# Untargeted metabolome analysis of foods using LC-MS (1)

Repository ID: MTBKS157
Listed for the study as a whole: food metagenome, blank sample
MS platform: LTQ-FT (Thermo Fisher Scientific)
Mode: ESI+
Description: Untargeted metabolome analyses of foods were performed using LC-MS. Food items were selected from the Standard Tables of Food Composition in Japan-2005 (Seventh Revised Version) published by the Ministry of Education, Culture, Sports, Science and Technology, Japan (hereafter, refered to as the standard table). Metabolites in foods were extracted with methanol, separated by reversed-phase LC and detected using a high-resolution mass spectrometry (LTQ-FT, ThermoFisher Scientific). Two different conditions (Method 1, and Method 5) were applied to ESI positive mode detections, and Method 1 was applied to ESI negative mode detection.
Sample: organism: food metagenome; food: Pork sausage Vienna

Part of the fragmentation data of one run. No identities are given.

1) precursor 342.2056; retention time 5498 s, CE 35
TOP (above 50% of base peak): 220.1716, 229.0860, 257.0707
HIGH (15-50%): 215.0565
MID (4-15%): 135.0148, 239.2337, 274.1213, 323.2554, 324.3322
LOW (below 4%): 112.0349, 154.1279, 161.0979, 168.0708, 227.0170

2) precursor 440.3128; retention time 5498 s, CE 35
TOP (above 50% of base peak): 421.4062, 422.2731
HIGH (15-50%): 397.3122
MID (4-15%): 284.3494, 285.3358
LOW (below 4%): 286.2717, 365.3493, 379.4651

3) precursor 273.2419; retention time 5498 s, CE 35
TOP (above 50% of base peak): 255.2556
MID (4-15%): 154.9208, 155.9331, 199.0998, 201.1190
LOW (below 4%): 121.0697, 163.2094, 245.1305

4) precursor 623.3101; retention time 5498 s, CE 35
TOP (above 50% of base peak): 312.1566, 538.2897
HIGH (15-50%): 227.0492, 313.2625, 510.3558, 539.3306
MID (4-15%): 228.1232, 338.2994, 425.2124, 453.1862, 454.2493, 511.3032, 520.3587
LOW (below 4%): 286.3014, 411.2539, 416.3497, 435.1439, 475.4040

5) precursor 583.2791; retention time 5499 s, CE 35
TOP (above 50% of base peak): 498.2398, 512.2449
HIGH (15-50%): 237.1232, 435.2833, 499.3200, 513.2828
MID (4-15%): 238.2594, 399.2910, 427.1480, 428.2432, 436.4018, 470.2839, 484.2705
LOW (below 4%): 166.0291, 298.2987, 338.2683, 364.2595, 461.2071

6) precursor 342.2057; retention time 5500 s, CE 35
TOP (above 50% of base peak): 220.2258, 229.1147
HIGH (15-50%): 257.1613
MID (4-15%): 134.9402, 215.1700, 239.0928, 324.2750
LOW (below 4%): 111.9292, 148.8712, 312.2098

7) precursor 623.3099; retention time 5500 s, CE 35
TOP (above 50% of base peak): 312.1852, 538.2679
HIGH (15-50%): 227.0547, 313.2777, 539.2791
MID (4-15%): 286.1175, 338.2070, 425.2870, 453.1926, 510.2518, 511.2344, 520.2922
LOW (below 4%): 197.1136, 228.0452, 411.0231, 416.2568, 435.1926, 454.3087

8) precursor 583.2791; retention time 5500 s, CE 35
TOP (above 50% of base peak): 498.2292, 512.2581
HIGH (15-50%): 237.2278, 435.2987, 499.2197, 513.3597
MID (4-15%): 238.1990, 298.3253, 399.2186, 427.2277, 436.3940, 470.3089, 471.3480, 484.3422
LOW (below 4%): 338.2393, 376.2792, 428.2840, 565.4849

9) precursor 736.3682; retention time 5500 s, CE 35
TOP (above 50% of base peak): 623.3021
MID (4-15%): 312.2685, 622.6625
LOW (below 4%): 538.2834

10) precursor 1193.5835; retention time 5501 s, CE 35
TOP (above 50% of base peak): 676.4540, 1175.3639
HIGH (15-50%): 443.3074, 484.4902, 512.0385, 1023.6849, 1121.8910
MID (4-15%): 462.9424, 597.5919, 1129.0997

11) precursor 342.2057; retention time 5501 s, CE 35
TOP (above 50% of base peak): 229.0837
HIGH (15-50%): 220.1882, 257.0625
MID (4-15%): 215.1392, 324.2838
LOW (below 4%): 135.0086, 161.0273, 323.2741

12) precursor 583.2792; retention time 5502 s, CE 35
TOP (above 50% of base peak): 498.2729, 512.2791
HIGH (15-50%): 237.1340, 427.1798, 435.3140, 499.2680, 513.3166
MID (4-15%): 166.0716, 338.2492, 348.1463, 352.1515, 376.2903, 390.2665, 399.2725, 428.1880, 436.3630, 470.2275, 484.2908

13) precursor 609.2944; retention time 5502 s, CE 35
TOP (above 50% of base peak): 524.2294, 538.3399
HIGH (15-50%): 298.1770, 312.2778, 496.3525, 510.3471
MID (4-15%): 227.2027, 263.0988, 338.2185, 364.2358, 375.9697, 390.2417, 425.2502, 435.3035, 453.1909, 461.2822, 487.3843, 590.5883

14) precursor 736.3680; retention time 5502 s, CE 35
TOP (above 50% of base peak): 623.3876
LOW (below 4%): 312.1934, 538.2974

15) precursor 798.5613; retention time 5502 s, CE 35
TOP (above 50% of base peak): 780.4862
HIGH (15-50%): 485.0425, 605.6314, 667.3182
MID (4-15%): 421.4648, 622.2147, 640.2997, 735.3406, 737.7604, 738.4245, 762.4006, 769.8463, 777.1387
LOW (below 4%): 272.9363, 583.3550, 624.9704, 754.0135, 764.0009

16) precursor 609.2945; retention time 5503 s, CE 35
TOP (above 50% of base peak): 524.3515, 538.3322
HIGH (15-50%): 298.1345, 453.2395, 496.3475, 510.2552
MID (4-15%): 227.0694, 312.1920, 350.2990, 364.2408, 425.2075, 461.4769, 494.3711, 591.2324
LOW (below 4%): 289.3265, 338.2174, 376.3499, 470.1885

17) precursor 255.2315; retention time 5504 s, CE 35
TOP (above 50% of base peak): 237.1630
HIGH (15-50%): 219.2756
MID (4-15%): 157.0220, 171.0223, 185.0728, 199.1352
LOW (below 4%): 143.0418

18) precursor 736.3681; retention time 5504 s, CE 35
TOP (above 50% of base peak): 623.3042
MID (4-15%): 312.3095

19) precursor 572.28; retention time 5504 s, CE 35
TOP (above 50% of base peak): 486.2770
HIGH (15-50%): 251.1412, 401.0975, 487.2618
MID (4-15%): 166.0576, 252.2026, 286.2385, 338.2255, 373.2195, 458.3334, 553.4677
LOW (below 4%): 287.3347, 364.3267, 402.2105, 459.3417, 554.4323

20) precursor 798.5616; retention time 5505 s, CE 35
TOP (above 50% of base peak): 780.4813
MID (4-15%): 436.1840, 441.1780, 459.3721, 605.2899, 684.4876
LOW (below 4%): 279.8355, 359.0645, 484.5150, 513.1318, 526.0170, 695.5411, 752.2918

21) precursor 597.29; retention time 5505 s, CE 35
TOP (above 50% of base peak): 512.3046
HIGH (15-50%): 286.1360, 312.3018, 484.2621
MID (4-15%): 227.1214, 338.2201, 399.1824, 427.2164, 475.3668
LOW (below 4%): 362.2433, 383.3585, 390.1963, 449.1824, 468.3107, 494.2792

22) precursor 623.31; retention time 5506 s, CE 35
TOP (above 50% of base peak): 312.2615, 538.2842
HIGH (15-50%): 227.1115
MID (4-15%): 338.2473, 453.2555, 510.3541
LOW (below 4%): 199.0993, 286.2185, 416.2247, 425.2758, 520.2861

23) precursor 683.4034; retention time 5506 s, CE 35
TOP (above 50% of base peak): 342.3463
MID (4-15%): 229.1675
LOW (below 4%): 591.4047

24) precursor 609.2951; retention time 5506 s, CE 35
TOP (above 50% of base peak): 524.2688
HIGH (15-50%): 227.1486, 312.2723, 496.3380, 538.2983
MID (4-15%): 253.0769, 298.1769, 416.4626, 425.3251, 427.4056, 453.3892, 497.5483, 506.3920, 510.3834, 590.6385, 591.5402
LOW (below 4%): 516.2595, 559.6320

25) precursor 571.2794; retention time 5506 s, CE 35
TOP (above 50% of base peak): 486.2156
HIGH (15-50%): 166.0365, 251.2146, 286.2263, 401.1436, 487.2156
MID (4-15%): 201.0799, 252.3185, 338.2386, 373.2016, 402.1740, 458.2335, 459.3251, 553.4722
LOW (below 4%): 287.2364, 339.3549, 364.1683, 460.3882

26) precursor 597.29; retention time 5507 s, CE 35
TOP (above 50% of base peak): 512.2369
HIGH (15-50%): 286.1704, 312.2637, 484.2673
MID (4-15%): 227.0736, 338.2178, 399.1954, 427.1313, 475.4222
LOW (below 4%): 201.0783, 260.2064, 362.2401, 364.1514, 494.2095

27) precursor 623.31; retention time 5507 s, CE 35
TOP (above 50% of base peak): 312.1680
HIGH (15-50%): 227.0556, 538.3322
MID (4-15%): 286.2252, 338.2402, 453.1629, 510.2775, 520.3062
LOW (below 4%): 197.0710, 199.0984, 425.2181

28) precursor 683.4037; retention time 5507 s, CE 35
TOP (above 50% of base peak): 342.2304
MID (4-15%): 229.1253

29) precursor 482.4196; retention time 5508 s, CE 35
TOP (above 50% of base peak): 255.3046, 269.0958, 297.2298
HIGH (15-50%): 157.0913, 167.0068, 177.0899, 207.0107, 219.2328, 223.2568, 241.1407, 311.1400, 325.1659, 339.1906, 341.3423, 353.2075, 423.1072, 441.9250, 464.4203

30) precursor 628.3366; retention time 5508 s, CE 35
TOP (above 50% of base peak): 597.2387
LOW (below 4%): 525.3561, 542.5245, 543.3161, 611.3539
